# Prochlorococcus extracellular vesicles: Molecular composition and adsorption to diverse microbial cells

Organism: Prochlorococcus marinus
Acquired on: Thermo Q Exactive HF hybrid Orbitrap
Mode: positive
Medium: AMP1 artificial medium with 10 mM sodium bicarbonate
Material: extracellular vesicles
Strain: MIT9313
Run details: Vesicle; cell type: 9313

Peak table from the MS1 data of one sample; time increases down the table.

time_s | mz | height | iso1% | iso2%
1369 | 568.758 | 3.9e4 | - | -
1370 | 139.061 | 8.0e4 | - | -
1370 | 158.027 | 5.1e4 | - | -
1371 | 180.160 | 8.2e4 | - | -
1371 | 384.928 | 6.0e4 | - | -
1371 | 318.112 | 5.6e4 | - | -
1372 | 128.118 | 2.0e5 | - | -
1372 | 86.084 | 6.8e4 | - | -
1373 | 92.071 | 3.8e4 | - | -
1374 | 486.876 | 4.5e4 | - | -
1374 | 163.076 | 4.5e4 | - | -
1374 | 442.912 | 4.1e4 | - | -
1375 | 502.809 | 1.1e5 | - | -
1375 | 698.756 | 6.0e4 | - | -
1375 | 232.120 | 4.1e4 | - | -
1375 | 644.743 | 4.0e4 | - | -
1376 | 383.894 | 7.7e4 | - | -
1378 | 281.946 | 5.0e4 | - | -
1378 | 459.849 | 4.5e4 | - | -
1378 | 360.871 | 4.3e4 | - | -
1378 | 172.153 | 4.1e4 | - | -
1379 | 313.144 | 3.9e4 | - | -
1380 | 480.845 | 1.1e5 | - | -
1380 | 319.898 | 9.8e4 | - | -
1380 | 600.799 | 8.2e4 | - | -
1380 | 742.736 | 6.2e4 | - | -
1380 | 129.070 | 5.9e4 | - | -
1380 | 862.689 | 4.9e4 | - | -
1380 | 340.844 | 3.7e4 | - | -
1380 | 420.810 | 3.7e4 | - | -
1381 | 201.973 | 5.1e5 | - | -
1381 | 382.866 | 4.9e5 | - | -
1381 | 221.023 | 1.2e5 | - | -
1381 | 546.775 | 9.2e4 | - | -
1381 | 524.792 | 9.2e4 | - | -
1381 | 764.715 | 5.3e4 | - | -
1381 | 219.983 | 4.3e4 | - | -
1382 | 325.903 | 2.0e5 | - | -
1382 | 502.826 | 1.6e5 | - | -
1382 | 426.817 | 1.2e5 | - | -
1382 | 258.977 | 1.1e5 | - | -
1382 | 191.104 | 1.1e5 | - | -
1382 | 622.782 | 1.1e5 | - | -
1382 | 203.970 | 8.1e4 | - | -
1382 | 305.918 | 6.9e4 | - | -
1382 | 666.733 | 4.3e4 | - | -
1383 | 217.951 | 3.5e5 | - | -
1383 | 324.869 | 2.5e5 | - | -
1383 | 302.887 | 1.0e5 | - | -
1383 | 590.740 | 4.5e4 | - | -
1383 | 448.798 | 4.5e4 | - | -
1384 | 488.792 | 7.7e4 | - | -
1384 | 466.811 | 6.6e4 | - | -
1384 | 223.021 | 4.3e4 | - | -
1385 | 524.807 | 7.7e4 | - | -
1386 | 240.925 | 4.4e5 | - | -
1386 | 239.932 | 2.9e5 | - | -
1386 | 180.904 | 2.4e5 | - | -
1386 | 488.830 | 5.2e4 | - | -
1387 | 404.848 | 2.6e5 | - | -
1387 | 364.862 | 2.3e5 | - | -
1387 | 386.843 | 1.5e5 | - | -
1387 | 219.989 | 1.5e5 | - | -
1387 | 220.897 | 1.2e5 | - | -
1387 | 165.964 | 9.5e4 | - | -
1387 | 150.001 | 8.8e4 | - | -
1387 | 221.987 | 5.2e4 | - | -
1387 | 624.751 | 4.9e4 | - | -
1388 | 179.010 | 2.4e5 | - | -
1388 | 238.898 | 2.0e5 | - | -
1388 | 126.078 | 8.9e4 | - | -
1388 | 144.952 | 8.4e4 | - | -
1388 | 241.965 | 7.5e4 | - | -
1388 | 251.950 | 7.4e4 | - | -
1388 | 482.808 | 6.7e4 | - | -
1388 | 191.028 | 6.1e4 | - | -
1388 | 244.896 | 6.1e4 | - | -
1388 | 260.880 | 2.3e5 | - | -
1388 | 177.976 | 1.9e5 | - | -
1388 | 148.967 | 1.6e5 | - | -
1388 | 242.879 | 1.4e5 | - | -
1388 | 426.830 | 1.4e5 | - | -
1389 | 346.890 | 3.9e5 | - | -
1389 | 136.950 | 3.1e5 | - | -
1389 | 184.920 | 2.1e5 | - | -
1389 | 368.871 | 1.8e5 | - | -
1389 | 162.929 | 1.5e5 | - | -
1389 | 284.927 | 1.3e5 | - | -
1389 | 250.916 | 1.1e5 | - | -
1389 | 448.813 | 1.1e5 | - | -
1389 | 218.955 | 9.7e4 | - | -
1389 | 350.899 | 8.9e4 | - | -
1389 | 326.852 | 8.6e4 | - | -
1389 | 272.898 | 6.4e4 | - | -
1390 | 350.867 | 5.4e5 | - | -
1390 | 328.853 | 4.7e5 | - | -
1390 | 225.001 | 4.1e5 | - | -
1390 | 412.835 | 3.2e5 | - | -
1390 | 226.930 | 3.2e5 | - | -
1390 | 452.854 | 3.2e5 | - | -
1390 | 214.939 | 2.7e5 | - | -
1390 | 620.819 | 2.7e5 | - | -
1390 | 163.133 | 2.7e5 | - | -
1390 | 368.845 | 2.5e5 | - | -
1390 | 347.897 | 2.4e5 | - | -
1390 | 325.915 | 2.1e5 | - | -
1390 | 163.996 | 2.0e5 | - | -
1390 | 390.853 | 2.0e5 | - | -
1390 | 124.938 | 1.9e5 | - | -
1390 | 514.854 | 1.4e5 | - | -
1390 | 416.838 | 1.3e5 | - | -
1390 | 598.836 | 1.2e5 | - | -
1390 | 263.947 | 1.1e5 | - | -
1390 | 288.860 | 1.1e5 | - | -
1390 | 350.835 | 9.5e4 | - | -
1390 | 206.927 | 9.2e4 | - | -
1390 | 215.973 | 7.6e4 | - | -
1390 | 390.828 | 5.6e4 | - | -
1391 | 160.965 | 5.5e5 | 20 | 20
1391 | 166.934 | 1.8e5 | - | -
1391 | 496.818 | 1.7e5 | - | -
1391 | 268.902 | 1.3e5 | - | -
1391 | 352.864 | 8.3e4 | - | -
1391 | 386.875 | 7.0e4 | - | -
1392 | 290.884 | 3.3e5 | - | -
1392 | 346.863 | 2.9e5 | - | -
1392 | 726.784 | 2.3e5 | - | -
1392 | 558.818 | 2.3e5 | - | -
1392 | 243.948 | 1.9e5 | - | -
1392 | 518.800 | 1.9e5 | - | -
1392 | 163.000 | 1.5e5 | - | -
1392 | 94.546 | 1.4e5 | - | -
1392 | 434.849 | 1.4e5 | - | -
1392 | 116.107 | 1.4e5 | - | -
1392 | 572.809 | 1.3e5 | - | -
1392 | 540.782 | 1.2e5 | - | -
1392 | 810.764 | 1.1e5 | - | -
1392 | 294.892 | 1.1e5 | - | -
1392 | 352.875 | 9.8e4 | - | -
1392 | 229.968 | 9.1e4 | - | -
1393 | 350.879 | 4.6e5 | - | -
1393 | 414.850 | 3.5e5 | - | -
1393 | 250.892 | 3.3e5 | - | -
1393 | 242.914 | 3.0e5 | - | -
1393 | 152.082 | 2.9e5 | - | -
1393 | 642.800 | 2.5e5 | - | -
1393 | 289.939 | 2.4e5 | - | -
1393 | 580.800 | 2.2e5 | - | -
1393 | 434.818 | 2.0e5 | - | -
1393 | 334.874 | 1.9e5 | - | -
1393 | 536.836 | 1.8e5 | - | -
1393 | 228.909 | 1.8e5 | - | -
1393 | 267.931 | 1.6e5 | - | -
1393 | 394.857 | 1.5e5 | - | -
1393 | 356.856 | 1.5e5 | - | -
1393 | 730.725 | 1.4e5 | - | -
1393 | 505.839 | 1.1e5 | - | -
1393 | 664.782 | 9.8e4 | - | -
1393 | 500.822 | 9.2e4 | - | -
1394 | 252.916 | 4.3e5 | - | -
1394 | 227.970 | 4.2e5 | - | -
1394 | 474.835 | 2.7e5 | - | -
1394 | 348.878 | 1.4e5 | - | -
1394 | 312.892 | 9.2e4 | - | -
1395 | 372.893 | 5.3e5 | - | -
1395 | 374.858 | 4.8e5 | - | -
1395 | 138.066 | 3.4e5 | - | -
1395 | 129.030 | 1.9e5 | - | -
1395 | 454.843 | 1.5e5 | - | -
1395 | 396.849 | 1.4e5 | - | -
1395 | 128.877 | 1.3e5 | - | -
1396 | 714.807 | 2.1e5 | - | -
1396 | 254.899 | 2.1e5 | - | -
1396 | 212.033 | 2.0e5 | - | -
1396 | 646.841 | 1.7e5 | - | -
1396 | 360.865 | 6.5e4 | - | -
1397 | 294.906 | 4.6e5 | - | -
1397 | 306.889 | 3.6e5 | - | -
1397 | 372.861 | 3.5e5 | - | -
1397 | 531.817 | 2.0e5 | - | -
1397 | 809.782 | 1.6e5 | - | -
1397 | 677.775 | 1.5e5 | - | -
1397 | 776.809 | 3.3e5 | - | -
1397 | 882.772 | 3.1e5 | - | -
1397 | 610.803 | 3.0e5 | - | -
1397 | 703.818 | 2.6e5 | - | -
1397 | 284.907 | 2.4e5 | - | -
1398 | 712.789 | 4.4e5 | - | -
1398 | 756.753 | 3.3e5 | - | -
1398 | 360.896 | 2.5e5 | - | -
1398 | 478.859 | 1.2e5 | - | -
1399 | 818.800 | 5.1e5 | - | -
1399 | 566.806 | 4.4e5 | - | -
1399 | 745.809 | 4.1e5 | - | -
1399 | 586.786 | 1.7e5 | - | -
1400 | 818.752 | 3.5e5 | - | -
1400 | 480.822 | 1.2e5 | - | -
1401 | 234.077 | 3.7e5 | - | -
1401 | 129.332 | 3.2e5 | - | -
1401 | 692.827 | 3.0e5 | - | -
1401 | 840.734 | 2.9e5 | - | -
1401 | 603.818 | 2.0e5 | - | -
1402 | 880.752 | 2.2e5 | - | -
1402 | 853.748 | 1.4e5 | - | -
1402 | 99.067 | 1.1e5 | - | -
1403 | 778.735 | 3.6e5 | - | -
1403 | 782.737 | 3.2e5 | - | -
1403 | 292.919 | 1.8e5 | - | -
1404 | 546.794 | 2.6e5 | - | -
1404 | 650.762 | 2.4e5 | - | -
1404 | 862.765 | 1.2e5 | - | -
1405 | 796.770 | 3.9e5 | - | -
1405 | 851.772 | 1.3e5 | - | -
1405 | 422.885 | 1.1e5 | - | -
1406 | 798.790 | 3.5e5 | - | -
1406 | 129.332 | 3.2e5 | - | -
1406 | 740.737 | 2.8e5 | - | -
1406 | 355.899 | 2.6e5 | - | -
1406 | 725.799 | 2.4e5 | - | -
1406 | 628.779 | 3.1e5 | - | -
1406 | 811.758 | 2.5e5 | - | -
1406 | 571.811 | 2.1e5 | - | -
1407 | 734.769 | 4.2e5 | - | -
1407 | 834.787 | 1.1e5 | - | -
1408 | 822.698 | 3.7e5 | - | -
1408 | 292.876 | 3.6e5 | - | -
1408 | 787.800 | 3.6e5 | - | -
1408 | 840.782 | 3.5e5 | - | -
1408 | 734.818 | 3.2e5 | - | -
1408 | 756.723 | 2.6e5 | - | -
1408 | 528.852 | 1.9e5 | - | -
1408 | 532.814 | 1.5e5 | - | -
1408 | 828.743 | 1.4e5 | - | -
1409 | 652.759 | 2.4e5 | - | -
1409 | 722.816 | 1.1e5 | - | -
1410 | 800.717 | 4.2e5 | - | -
1410 | 678.816 | 4.1e5 | - | -
1411 | 610.771 | 4.9e5 | - | -
1411 | 687.754 | 3.5e5 | - | -
1411 | 572.807 | 2.9e5 | - | -
1411 | 544.798 | 2.8e5 | - | -
1411 | 756.800 | 2.6e5 | - | -
1411 | 831.767 | 2.6e5 | - | -
1412 | 532.870 | 4.4e5 | - | -
1412 | 750.805 | 2.3e5 | - | -
1412 | 873.756 | 2.3e5 | - | -
1412 | 225.001 | 1.2e5 | - | -
1413 | 364.905 | 2.8e5 | - | -
1413 | 682.798 | 2.4e5 | - | -
1413 | 704.779 | 2.4e5 | - | -
1413 | 623.781 | 2.3e5 | - | -
1413 | 140.068 | 2.0e5 | - | -
1413 | 527.836 | 1.2e5 | - | -
1413 | 156.077 | 1.1e5 | - | -
1413 | 163.098 | 1.0e5 | - | -
1414 | 129.332 | 3.7e5 | - | -
1414 | 714.809 | 2.1e5 | - | -
1414 | 254.932 | 5.2e5 | - | -
1414 | 189.025 | 3.3e5 | - | -
1414 | 750.305 | 3.2e5 | - | -
1414 | 634.772 | 2.9e5 | - | -
1415 | 638.835 | 3.5e5 | - | -
1415 | 250.949 | 2.7e5 | - | -
1415 | 878.250 | 2.4e5 | - | -
1415 | 741.286 | 1.3e5 | - | -
1415 | 871.203 | 1.2e5 | - | -
1415 | 106.040 | 1.1e5 | - | -
1416 | 678.852 | 3.7e5 | - | -
1416 | 851.774 | 3.3e5 | - | -
1416 | 122.547 | 2.5e5 | - | -
1416 | 816.749 | 2.4e5 | - | -
1416 | 820.774 | 2.0e5 | - | -
1416 | 749.762 | 1.0e5 | - | -
1417 | 827.240 | 5.0e5 | - | -
1417 | 767.790 | 1.4e5 | - | -
1417 | 860.215 | 1.3e5 | - | -
1417 | 149.082 | 1.2e5 | - | -
1418 | 887.268 | 2.9e5 | - | -
1418 | 697.323 | 2.8e5 | - | -
1418 | 708.313 | 1.4e5 | - | -
1419 | 510.852 | 4.8e5 | - | -
1419 | 583.811 | 4.5e5 | - | -
1419 | 292.921 | 2.5e5 | - | -
1419 | 337.945 | 2.1e5 | - | -
1419 | 180.044 | 1.3e5 | - | -
1420 | 896.287 | 5.4e5 | - | -
1420 | 386.887 | 4.6e5 | - | -
1420 | 776.809 | 3.5e5 | - | -
1420 | 492.852 | 2.8e5 | - | -
1420 | 847.252 | 1.9e5 | 61 | -
1420 | 875.732 | 1.5e5 | - | -
1420 | 210.976 | 1.3e5 | - | -
1420 | 100.076 | 1.1e5 | - | -
1421 | 280.923 | 4.3e5 | - | -
1421 | 510.889 | 3.7e5 | - | -
1421 | 726.762 | 3.5e5 | - | -
1421 | 581.837 | 3.3e5 | - | -
1421 | 813.731 | 1.4e5 | - | -
1421 | 891.212 | 1.3e5 | - | -
1421 | 163.098 | 1.2e5 | - | -
1421 | 102.034 | 1.1e5 | - | -
1422 | 360.923 | 5.0e5 | - | -
1422 | 740.817 | 4.4e5 | - | -
1422 | 827.240 | 4.0e5 | - | -
1422 | 616.852 | 3.6e5 | - | -
1422 | 315.937 | 3.4e5 | - | -
1422 | 762.834 | 1.4e5 | - | -
1423 | 712.259 | 3.7e5 | 92 | -
1423 | 579.866 | 3.1e5 | - | -
1423 | 462.878 | 2.4e5 | - | -
1423 | 809.783 | 1.4e5 | - | -
1423 | 102.975 | 4.5e5 | - | -
1423 | 603.819 | 4.5e5 | - | -
1423 | 606.295 | 3.2e5 | - | -
1423 | 722.780 | 2.8e5 | - | -
1423 | 838.728 | 2.6e5 | - | -
1423 | 703.819 | 2.4e5 | - | -
1423 | 650.761 | 2.2e5 | - | -
1423 | 744.762 | 1.4e5 | - | -
1423 | 561.830 | 1.3e5 | - | -
1423 | 752.277 | 1.2e5 | - | -
1424 | 739.313 | 4.1e5 | - | -
1424 | 460.859 | 2.9e5 | - | -
1424 | 598.816 | 2.8e5 | - | -
1424 | 701.267 | 2.5e5 | - | -
1424 | 867.260 | 2.3e5 | - | -
1424 | 292.921 | 2.2e5 | - | -
1425 | 594.834 | 4.0e5 | - | -
1425 | 878.249 | 3.4e5 | - | -
1425 | 675.841 | 3.3e5 | - | -
1425 | 356.900 | 3.2e5 | - | -
1425 | 394.895 | 2.9e5 | - | -
1425 | 820.821 | 2.7e5 | - | -
1426 | 129.332 | 4.4e5 | - | -
1426 | 792.295 | 4.0e5 | - | -
1426 | 668.295 | 2.5e5 | - | -
1426 | 750.805 | 2.2e5 | - | -
1427 | 879.721 | 5.4e5 | - | -
1427 | 128.576 | 5.0e5 | - | -
1427 | 845.278 | 5.0e5 | - | -
1427 | 421.901 | 4.8e5 | - | -
1427 | 876.276 | 4.2e5 | - | -
1427 | 743.759 | 4.1e5 | - | -
1427 | 838.230 | 3.9e5 | - | -
1427 | 224.007 | 3.7e5 | - | -
1427 | 783.277 | 2.5e5 | - | -
1427 | 880.224 | 1.4e5 | - | -
1428 | 616.816 | 4.2e5 | - | -
1428 | 834.786 | 3.6e5 | - | -
1428 | 249.965 | 2.9e5 | - | -
1429 | 422.871 | 3.4e5 | - | -
1429 | 527.836 | 2.4e5 | - | -
1429 | 227.937 | 1.3e5 | - | -
1430 | 444.905 | 4.8e5 | - | -
1430 | 899.731 | 4.3e5 | - | -
1430 | 359.896 | 4.1e5 | - | -
1430 | 594.870 | 3.7e5 | - | -
1430 | 728.823 | 3.7e5 | - | -
1430 | 814.278 | 3.6e5 | - | -
1430 | 700.834 | 3.5e5 | - | -
1430 | 730.294 | 3.2e5 | - | -
1430 | 855.720 | 3.1e5 | - | -
1430 | 470.870 | 3.1e5 | - | -
1430 | 825.268 | 3.0e5 | - | -
1430 | 785.243 | 3.0e5 | - | -
1430 | 798.790 | 2.3e5 | - | -
1430 | 722.817 | 1.5e5 | - | -
1430 | 833.740 | 1.3e5 | - | -
1431 | 355.929 | 4.9e5 | - | -
1431 | 761.295 | 3.3e5 | - | -
1431 | 824.802 | 2.9e5 | - | -
1431 | 867.761 | 2.8e5 | - | -
1431 | 809.783 | 2.7e5 | - | -
1431 | 807.232 | 1.1e5 | - | -
1431 | 790.824 | 4.6e5 | - | -
1431 | 332.902 | 3.9e5 | - | -
1431 | 88.076 | 1.5e5 | - | -
1431 | 114.067 | 8.9e4 | - | -
1432 | 382.891 | 4.0e5 | - | -
1432 | 700.799 | 3.3e5 | - | -
1432 | 849.223 | 2.9e5 | - | -
1432 | 292.921 | 2.7e5 | - | -
1433 | 210.943 | 4.3e5 | - | -
1433 | 829.792 | 4.3e5 | - | -
1433 | 129.332 | 4.0e5 | - | -
1433 | 579.866 | 3.3e5 | - | -
1433 | 860.215 | 2.9e5 | - | -
1433 | 820.821 | 2.8e5 | - | -
1433 | 337.945 | 2.7e5 | - | -
1433 | 754.249 | 2.6e5 | - | -
1433 | 356.913 | 2.5e5 | - | -
1433 | 806.766 | 2.5e5 | - | -
1433 | 95.044 | 1.4e5 | - | -
1433 | 814.778 | 1.4e5 | - | -
1433 | 214.940 | 1.3e5 | - | -
1434 | 781.304 | 5.1e5 | - | -
1434 | 316.907 | 4.1e5 | - | -
1434 | 856.268 | 3.9e5 | - | -
1434 | 896.787 | 3.6e5 | - | -
1434 | 679.274 | 3.3e5 | - | -
